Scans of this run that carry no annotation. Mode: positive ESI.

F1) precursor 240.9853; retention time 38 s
ProductMz;Relative [%]
102.946;53
147.950;54
162.978;100
189.894;6

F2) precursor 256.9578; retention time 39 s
ProductMz;Relative [%]
100.938;27
101.949;27
117.934;23
132.906;27
134.961;100
135.959;30
140.980;24
152.960;24
178.951;30
208.967;25
214.930;15
229.061;27

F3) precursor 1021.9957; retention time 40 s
ProductMz;Relative [%]
101.947;27
639.718;20
722.699;25
765.822;12
800.041;24
837.742;13
872.885;30
944.000;100
944.976;24
946.072;7
985.157;24
1011.955;20

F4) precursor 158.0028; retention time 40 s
ProductMz;Relative [%]
107.002;59
108.495;45
116.005;100
124.976;41

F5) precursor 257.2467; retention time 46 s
ProductMz;Relative [%]
100.936;30
104.953;32
116.903;34
118.924;34
128.003;43
134.957;100
149.947;30
150.951;42
153.953;39
173.058;42
178.948;57
190.954;40
216.925;30
236.933;46

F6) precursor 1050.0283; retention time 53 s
ProductMz;Relative [%]
129.056;100
492.962;32
597.105;34
612.823;25
654.674;25
686.685;31
692.759;38
696.620;41
734.065;29
759.573;55
815.716;24
837.039;26
847.639;21
922.028;36

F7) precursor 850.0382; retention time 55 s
ProductMz;Relative [%]
248.919;75
248.940;18
313.884;29
358.988;5
558.799;24
598.785;24
638.098;27
643.711;31
655.663;31
714.233;40
807.972;100
808.006;25
808.023;55

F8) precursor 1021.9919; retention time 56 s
ProductMz;Relative [%]
554.742;12
577.915;22
654.710;28
676.724;35
717.657;17
723.791;28
775.757;31
820.561;12
875.528;30
924.702;12
943.791;32
943.983;100
944.967;22
946.042;23

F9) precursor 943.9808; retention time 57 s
ProductMz;Relative [%]
358.264;5
510.914;28
522.695;32
558.752;32
564.804;40
587.737;23
599.647;15
603.831;19
604.716;32
682.707;23
691.251;43
706.769;22
935.019;13
943.986;100

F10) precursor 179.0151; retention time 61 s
ProductMz;Relative [%]
98.945;46
101.000;100
101.953;29
113.957;37
136.963;34
148.960;4
154.987;38

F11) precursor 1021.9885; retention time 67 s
ProductMz;Relative [%]
254.971;51
314.057;36
501.826;32
519.501;40
526.515;34
607.939;26
650.682;25
777.620;27
890.798;24
927.911;21
943.975;100
945.007;30
947.499;17
984.956;23

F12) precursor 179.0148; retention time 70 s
ProductMz;Relative [%]
101.005;100
103.002;27
134.988;24
141.946;35
161.011;31
165.067;26

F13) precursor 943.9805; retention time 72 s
ProductMz;Relative [%]
369.773;71
480.820;79
507.487;100
509.884;66
543.804;87
598.015;97
623.000;100
642.898;71
656.111;84
723.705;68
744.455;79
802.678;71
844.716;87
931.432;95

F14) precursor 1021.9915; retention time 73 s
ProductMz;Relative [%]
264.093;18
281.186;47
619.696;32
630.679;23
763.000;23
776.639;25
779.370;18
780.738;19
781.828;25
798.938;25
943.977;100
945.000;24
945.926;26
945.987;18

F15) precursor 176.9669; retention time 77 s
ProductMz;Relative [%]
137.969;27
174.977;100

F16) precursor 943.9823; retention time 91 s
ProductMz;Relative [%]
175.032;35
287.256;5
518.848;25
640.211;24
651.749;32
718.371;25
943.992;100

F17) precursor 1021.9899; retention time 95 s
ProductMz;Relative [%]
101.002;34
155.052;34
261.048;31
286.929;42
394.874;25
495.909;35
595.651;35
614.875;38
701.287;34
706.118;30
763.703;51
802.751;36
943.999;100
945.015;30

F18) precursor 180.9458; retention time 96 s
ProductMz;Relative [%]
100.998;42
113.965;51
137.023;100
153.843;5

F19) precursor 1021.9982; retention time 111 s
ProductMz;Relative [%]
413.265;16
434.854;18
442.876;31
728.596;13
757.725;21
770.108;21
778.953;23
885.159;29
943.936;47
943.985;100
944.983;15
945.059;25
1008.008;9

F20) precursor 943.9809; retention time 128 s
ProductMz;Relative [%]
504.966;94
677.988;97
714.814;79
814.587;100
819.833;76

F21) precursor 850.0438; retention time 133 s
ProductMz;Relative [%]
107.969;21
133.989;21
350.340;10
367.007;25
481.915;25
601.661;15
682.920;11
807.999;100
809.017;35

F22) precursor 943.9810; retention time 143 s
ProductMz;Relative [%]
428.214;37
542.635;16
571.907;21
582.729;36
587.712;33
619.711;31
621.928;19
682.613;17
686.962;30
713.712;26
724.493;36
815.751;12
901.990;11
943.977;100

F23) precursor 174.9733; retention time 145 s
ProductMz;Relative [%]
101.971;49
103.924;28
116.935;42
116.974;33
120.942;47
138.948;43
139.045;5
156.958;100
157.960;34

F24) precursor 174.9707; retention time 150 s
ProductMz;Relative [%]
106.998;47
116.978;37
138.952;63
140.942;54
148.952;35
156.965;100
158.962;50
174.972;43

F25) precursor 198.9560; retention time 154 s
ProductMz;Relative [%]
135.111;10
135.171;15
140.963;16
149.981;27
156.962;31
158.977;31
173.019;23
174.978;100
175.958;15
192.992;26

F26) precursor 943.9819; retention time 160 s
ProductMz;Relative [%]
107.972;45
386.797;26
387.843;41
439.874;41
478.849;28
523.014;28
596.736;36
606.695;32
620.143;32
748.060;26
752.028;26
769.744;26
901.985;26
943.991;100

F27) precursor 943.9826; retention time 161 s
ProductMz;Relative [%]
107.965;40
329.230;36
438.847;31
502.808;41
516.652;41
545.810;31
620.663;36
666.239;25
679.632;36
718.719;31
756.691;28
819.689;31
850.748;37
943.972;100

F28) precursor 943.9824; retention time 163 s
ProductMz;Relative [%]
156.993;43
296.861;22
445.820;29
518.594;18
538.802;18
625.949;28
660.695;26
667.776;35
674.484;21
685.345;24
692.717;23
749.797;30
922.034;23
943.981;100

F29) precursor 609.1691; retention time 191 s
ProductMz;Relative [%]
259.132;24
282.329;33
286.055;26
287.056;79
287.121;35
289.914;30
301.071;100
308.887;39
342.024;31
366.771;31
382.830;29
413.994;28
451.800;27
463.817;24

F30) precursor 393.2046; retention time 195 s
ProductMz;Relative [%]
108.079;82
118.062;69
121.107;70
198.949;63
227.946;78
233.919;100
236.902;74
327.178;39

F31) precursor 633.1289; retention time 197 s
ProductMz;Relative [%]
126.967;43
185.051;42
187.028;31
331.041;44
331.099;47
347.096;100
347.137;52
348.105;44
374.858;44
377.177;32
469.915;42
524.535;43
549.779;33
631.182;32

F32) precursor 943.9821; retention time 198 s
ProductMz;Relative [%]
152.031;58
184.051;55
204.933;78
361.042;69
407.061;74
447.158;54
463.958;60
498.964;55
604.638;58
638.515;58
685.148;71
687.212;55
805.658;100
808.672;72

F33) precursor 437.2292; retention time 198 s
ProductMz;Relative [%]
158.072;80
241.056;93
247.955;56
279.171;82
307.000;76
311.378;87
314.904;69
318.154;91
328.003;100
330.886;100
339.811;76
355.196;33
419.185;87
434.132;87

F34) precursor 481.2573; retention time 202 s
ProductMz;Relative [%]
165.195;29
184.970;25
233.088;18
244.062;28
283.142;23
307.981;16
354.158;31
423.499;35
429.108;26
430.160;30
478.675;11
481.256;100

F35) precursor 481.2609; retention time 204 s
ProductMz;Relative [%]
127.989;38
258.924;41
278.081;59
295.895;39
315.865;41
362.992;28
365.027;34
396.062;39
481.261;100

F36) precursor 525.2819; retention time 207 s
ProductMz;Relative [%]
164.960;64
211.032;70
237.046;73
263.860;71
296.906;68
334.833;73
354.113;70
355.182;82
371.409;100
391.170;71
436.965;62
442.981;77
454.923;71
523.633;82

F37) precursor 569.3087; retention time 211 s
ProductMz;Relative [%]
152.960;57
185.114;59
198.996;90
211.200;33
211.220;33
290.978;96
317.867;90
322.876;100
388.195;67
395.879;49
397.902;55
488.140;73
492.887;61
545.926;41

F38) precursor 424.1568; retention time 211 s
ProductMz;Relative [%]
98.034;46
105.065;43
130.060;61
148.076;40
158.067;100
159.065;51
175.061;48
186.913;40
204.071;57
220.939;55
234.912;57
323.223;40
359.014;36
407.202;36

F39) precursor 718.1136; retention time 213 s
ProductMz;Relative [%]
201.012;33
261.885;43
298.042;36
300.845;35
345.984;51
347.095;91
350.095;38
389.082;51
406.965;34
469.988;43
633.155;100
636.154;33
649.100;48
699.423;43

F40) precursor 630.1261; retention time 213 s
ProductMz;Relative [%]
127.036;9
145.052;11
185.042;14
219.014;8
301.076;14
308.032;18
309.046;10
323.054;9
347.096;100
348.095;23
363.057;16
429.121;9
471.089;12
598.356;9

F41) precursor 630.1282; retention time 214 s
ProductMz;Relative [%]
97.884;22
109.027;20
157.056;24
185.043;20
245.034;22
260.987;27
302.086;23
309.040;23
323.053;42
329.095;23
329.125;19
331.109;48
347.095;100
439.523;22

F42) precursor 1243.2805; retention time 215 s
ProductMz;Relative [%]
347.093;100
348.082;39
608.044;30
631.119;34
633.138;55
676.708;34
738.228;31
796.993;41
824.980;28
900.705;28
906.712;27
960.421;28
1083.642;26
1118.850;28

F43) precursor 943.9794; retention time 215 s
ProductMz;Relative [%]
285.037;94
326.001;82
335.036;78
385.166;100
399.026;72
523.773;92
556.768;54
583.017;64
616.034;70
670.751;54
708.663;54
764.104;64
780.642;50
842.847;58

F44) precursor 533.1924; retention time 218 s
ProductMz;Relative [%]
118.070;71
134.986;57
139.007;85
159.108;100
206.011;55
278.034;66
308.135;88
336.126;100
344.893;60
391.248;55
400.176;62
405.842;80
501.751;62
505.194;57

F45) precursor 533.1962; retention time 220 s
ProductMz;Relative [%]
129.099;41
149.952;36
225.055;33
249.933;41
271.010;36
301.069;52
313.158;33
314.183;38
321.068;39
334.901;37
369.853;36
397.810;40
402.169;32
533.201;100

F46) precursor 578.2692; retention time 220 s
ProductMz;Relative [%]
128.113;65
203.082;54
218.096;100
222.025;54
222.102;51
244.106;58
271.066;58
276.851;58
284.164;52
350.981;60
354.064;57
392.147;88
435.160;56
454.222;62

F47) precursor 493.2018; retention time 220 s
ProductMz;Relative [%]
137.060;100
138.060;48
149.061;35
150.069;36
162.071;46
173.060;45
229.091;42
240.080;53
253.090;45
288.123;37
297.101;35
331.226;36
395.839;36
402.979;41

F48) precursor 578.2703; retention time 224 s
ProductMz;Relative [%]
145.038;38
146.026;40
159.120;41
166.163;35
174.893;36
193.094;35
218.100;56
233.149;35
258.087;36
271.068;100
297.719;39
391.147;40
392.158;58
491.207;58

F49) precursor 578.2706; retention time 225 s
ProductMz;Relative [%]
228.144;49
250.092;40
258.091;46
287.118;43
304.103;42
363.022;40
391.158;41
410.333;48
434.107;45
434.145;76
435.151;100
437.864;40
476.917;42
491.224;66

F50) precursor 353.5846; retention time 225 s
ProductMz;Relative [%]
95.110;43
98.976;59
127.971;50
152.982;41
162.962;38
219.058;55
226.065;40
227.955;58
233.016;46
268.001;46
287.050;38
301.066;100
343.014;46
351.179;37

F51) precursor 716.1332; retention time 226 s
ProductMz;Relative [%]
185.014;36
256.961;30
301.077;28
328.901;42
345.023;31
348.860;28
393.057;33
397.013;31
405.024;29
574.113;39
631.152;94
632.164;100
633.202;29
714.393;32

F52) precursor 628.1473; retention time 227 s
ProductMz;Relative [%]
103.122;19
221.022;19
301.072;100
302.083;41
323.057;45
331.098;49
339.020;24
357.017;29
357.044;28
367.187;20
393.058;20
399.041;19
442.045;20
519.060;20

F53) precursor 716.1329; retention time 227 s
ProductMz;Relative [%]
178.060;41
227.994;34
301.087;39
331.094;41
385.006;39
397.013;39
432.082;42
455.076;38
543.103;53
626.562;38
631.174;99
632.170;100
653.150;42
670.118;37

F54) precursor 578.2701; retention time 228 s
ProductMz;Relative [%]
100.076;46
201.034;45
203.085;46
218.100;63
222.094;40
234.132;53
240.966;40
250.087;42
258.084;56
310.891;45
381.115;42
391.136;83
434.148;40
492.218;100

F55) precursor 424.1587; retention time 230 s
ProductMz;Relative [%]
97.073;28
121.084;22
130.065;40
146.945;22
147.055;52
148.076;57
149.076;100
155.044;40
156.958;33
185.021;22
204.077;43
215.926;24
259.097;26
377.919;26

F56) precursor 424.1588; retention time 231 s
ProductMz;Relative [%]
104.059;49
112.050;57
119.070;59
128.045;59
130.069;88
142.076;55
147.057;49
148.075;62
149.082;97
155.042;73
175.049;100
204.078;62
205.078;97
235.999;57

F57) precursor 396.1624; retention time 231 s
ProductMz;Relative [%]
113.036;42
120.079;59
135.053;32
136.076;51
147.061;100
148.076;74
149.071;46
155.044;36
175.046;30
198.135;31
220.906;29
257.858;42
295.850;34
305.085;46

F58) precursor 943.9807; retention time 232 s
ProductMz;Relative [%]
135.000;82
308.106;84
358.011;100
451.495;94
551.768;84
586.771;92
626.745;78
636.725;90
686.726;75
702.736;71
712.233;90
722.040;73
798.065;71
898.573;75

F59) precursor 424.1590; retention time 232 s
ProductMz;Relative [%]
128.063;52
132.065;60
133.085;59
136.084;63
148.080;100
155.044;63
175.051;49
203.076;50
226.002;39
278.868;38
329.066;38
331.052;32
381.849;47
417.930;27

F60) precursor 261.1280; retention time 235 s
ProductMz;Relative [%]
105.071;34
129.070;44
140.053;38
140.956;39
143.945;51
165.029;32
167.065;40
194.083;51
197.981;36
200.924;48
203.020;41
229.049;100
234.946;41
259.116;40

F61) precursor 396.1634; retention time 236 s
ProductMz;Relative [%]
113.036;69
119.062;69
130.067;63
136.077;56
148.052;35
148.076;54
149.074;51
153.971;46
155.042;100
175.048;53
199.980;35
204.080;82
239.104;37
287.148;36

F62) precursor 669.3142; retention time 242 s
ProductMz;Relative [%]
98.864;18
100.074;22
114.863;27
128.108;100
129.107;19
131.047;22
191.039;19
203.080;21
323.019;20
401.901;23
532.271;23
533.310;31
566.944;20
669.319;31

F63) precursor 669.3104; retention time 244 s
ProductMz;Relative [%]
100.075;25
115.879;17
128.107;100
129.104;14
175.032;19
242.043;19
323.112;12
338.415;22
343.144;16
414.155;16
415.163;14
503.201;13
545.462;13
669.310;21

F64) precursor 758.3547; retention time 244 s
ProductMz;Relative [%]
163.066;40
188.099;40
199.092;38
337.135;36
367.954;32
400.154;47
414.157;41
470.109;37
511.103;38
523.210;33
525.249;37
614.219;40
713.340;41
758.363;100

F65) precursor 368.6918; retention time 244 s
ProductMz;Relative [%]
120.049;25
131.127;37
146.967;28
159.118;36
181.010;35
195.060;32
217.093;45
218.099;100
243.090;32
244.097;28
255.092;28
258.914;33
261.026;28
272.103;32

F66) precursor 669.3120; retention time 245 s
ProductMz;Relative [%]
100.085;45
128.107;100
130.087;40
265.181;34
270.048;39
316.174;29
344.901;27
349.250;41
414.156;28
416.025;37
422.877;38
485.918;36
603.093;38
644.085;37

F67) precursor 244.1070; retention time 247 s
ProductMz;Relative [%]
104.003;39
114.960;52
117.069;62
130.060;34
144.081;100
200.989;31
208.918;40
218.964;26

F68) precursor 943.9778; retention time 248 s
ProductMz;Relative [%]
242.067;28
282.064;24
308.162;28
340.005;21
376.165;28
414.157;100
415.135;24
415.169;34
564.879;23
600.245;22
600.285;25
623.934;34
701.729;22
943.980;29

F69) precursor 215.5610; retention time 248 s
ProductMz;Relative [%]
96.994;18
97.989;22
114.989;13
128.054;20
129.999;25
130.071;16
143.074;18
144.079;100
145.086;29
154.067;20
156.059;12
157.008;24
181.020;18
205.027;13

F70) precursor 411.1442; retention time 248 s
ProductMz;Relative [%]
107.061;54
129.029;58
135.055;92
144.081;60
147.053;56
149.074;76
208.133;58
216.075;64
266.097;100
300.914;55
318.073;68
325.233;51
353.001;53
365.152;63

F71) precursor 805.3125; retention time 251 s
ProductMz;Relative [%]
266.091;11
288.012;5
392.891;5
409.128;6
413.153;6
414.157;100
414.234;6
414.283;5
415.160;38
415.351;5
416.149;7
495.134;5
554.610;6
578.198;6

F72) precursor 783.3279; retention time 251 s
ProductMz;Relative [%]
144.082;100
146.013;12
149.076;16
161.105;24
204.083;15
204.125;10
205.072;11
232.080;18
244.109;62
245.113;16
246.116;15
391.138;11
392.177;12
414.157;10

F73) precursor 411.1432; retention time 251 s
ProductMz;Relative [%]
107.055;18
122.986;18
129.158;16
144.081;100
159.057;16
199.016;18
204.073;16
205.067;16
216.071;20
241.045;27
266.091;43
282.051;30
341.104;19
395.159;26

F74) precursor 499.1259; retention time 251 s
ProductMz;Relative [%]
181.050;18
195.096;19
212.095;24
245.043;26
282.063;23
283.018;18
332.713;27
412.015;20
414.159;100
414.208;23
414.990;20
415.157;39
430.115;21
451.123;18

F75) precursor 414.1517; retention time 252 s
ProductMz;Relative [%]
95.976;9
107.065;15
135.058;20
144.085;9
173.013;10
205.049;20
227.051;9
261.110;14
266.092;23
267.096;9
300.073;12
301.066;13
310.954;9
414.156;100

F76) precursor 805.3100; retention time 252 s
ProductMz;Relative [%]
216.778;7
266.088;8
282.041;7
378.078;7
395.163;10
411.151;12
412.169;7
414.155;100
415.160;41
416.161;9
427.950;8
430.131;7
541.175;7
700.060;8

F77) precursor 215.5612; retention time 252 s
ProductMz;Relative [%]
116.059;69
117.067;59
131.036;40
134.942;39
138.984;43
140.036;84
144.080;100
157.002;63
164.023;39
175.019;72
187.025;53
205.025;49
206.163;51
211.035;66

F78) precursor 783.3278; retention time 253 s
ProductMz;Relative [%]
109.891;33
144.080;82
145.048;28
145.093;69
149.076;55
181.776;36
232.066;35
244.109;100
245.114;31
288.925;34
300.983;28
393.459;28
399.185;28
644.024;40

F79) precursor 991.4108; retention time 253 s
ProductMz;Relative [%]
285.794;22
414.155;90
415.165;64
416.155;23
436.146;24
513.080;22
524.690;31
561.135;24
600.230;81
600.271;100
601.281;21
602.262;24
606.307;22
783.961;27

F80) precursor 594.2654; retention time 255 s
ProductMz;Relative [%]
129.111;53
141.815;62
162.142;62
203.079;71
229.839;54
230.096;91
233.085;64
234.101;49
248.108;100
260.101;53
289.145;50
443.928;54
507.202;67
594.258;66

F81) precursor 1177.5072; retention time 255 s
ProductMz;Relative [%]
259.129;16
367.144;16
416.825;22
596.706;17
600.258;89
601.267;100
602.262;51
602.301;20
868.082;17
921.352;18
967.218;18
993.251;17
1014.654;17
1050.183;17

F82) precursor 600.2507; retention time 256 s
ProductMz;Relative [%]
215.088;45
242.054;52
243.090;48
278.117;46
280.071;46
282.884;45
291.974;51
339.103;55
354.149;45
355.163;46
367.139;100
367.175;61
425.049;45
588.050;49

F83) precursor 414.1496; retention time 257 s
ProductMz;Relative [%]
103.051;55
108.063;33
128.068;32
140.076;38
156.067;32
156.084;41
174.102;35
202.086;100
203.092;34
204.110;33
205.050;35
325.880;35
339.221;38
367.131;44

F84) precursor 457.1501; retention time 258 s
ProductMz;Relative [%]
116.085;15
149.075;14
156.045;29
157.051;19
164.089;15
169.060;15
169.819;16
196.888;16
197.049;100
198.055;43
199.047;29
200.058;15
252.015;16
401.081;16

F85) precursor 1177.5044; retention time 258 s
ProductMz;Relative [%]
169.029;12
254.059;15
261.110;10
349.142;11
367.140;37
390.985;14
586.647;11
600.254;100
601.263;42
602.278;18
602.316;12
619.731;11
871.105;10
1082.195;11

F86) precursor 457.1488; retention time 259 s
ProductMz;Relative [%]
135.060;13
136.063;13
142.050;13
149.042;14
149.073;13
156.047;32
157.051;21
170.056;20
171.053;16
197.048;100
198.053;33
199.046;45
200.050;18
401.084;18

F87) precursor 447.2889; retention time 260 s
ProductMz;Relative [%]
154.072;58
187.093;38
219.993;44
231.896;30
266.203;45
274.040;53
289.886;38
291.927;38
315.151;28
352.143;47
352.721;32
375.112;36
401.156;44
447.291;100

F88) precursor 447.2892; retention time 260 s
ProductMz;Relative [%]
149.030;21
152.146;21
159.050;34
182.921;20
201.003;24
239.902;25
245.105;30
281.183;20
315.848;24
338.042;31
368.000;29
419.878;27
428.820;21
447.295;100

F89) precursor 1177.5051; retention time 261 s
ProductMz;Relative [%]
167.086;13
258.905;12
259.087;13
278.038;12
306.892;13
367.132;15
368.145;13
548.017;13
600.268;100
601.261;48
748.833;14
809.499;14
837.270;16
931.924;12

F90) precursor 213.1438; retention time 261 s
ProductMz;Relative [%]
100.075;77
103.063;100
138.964;38
145.136;57
179.055;50
207.084;58

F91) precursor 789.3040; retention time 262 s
ProductMz;Relative [%]
107.059;8
135.056;13
217.053;8
273.112;8
301.107;5
339.100;42
340.102;8
395.161;100
396.165;25
397.177;4

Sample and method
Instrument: maXis
Material: natural product library compound MLS001160036
Method: Bruker maXis qTOF, positive ESI, C18 reversed phase LC-MS/MS
Run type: standard
Data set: NIH Natural Products Library
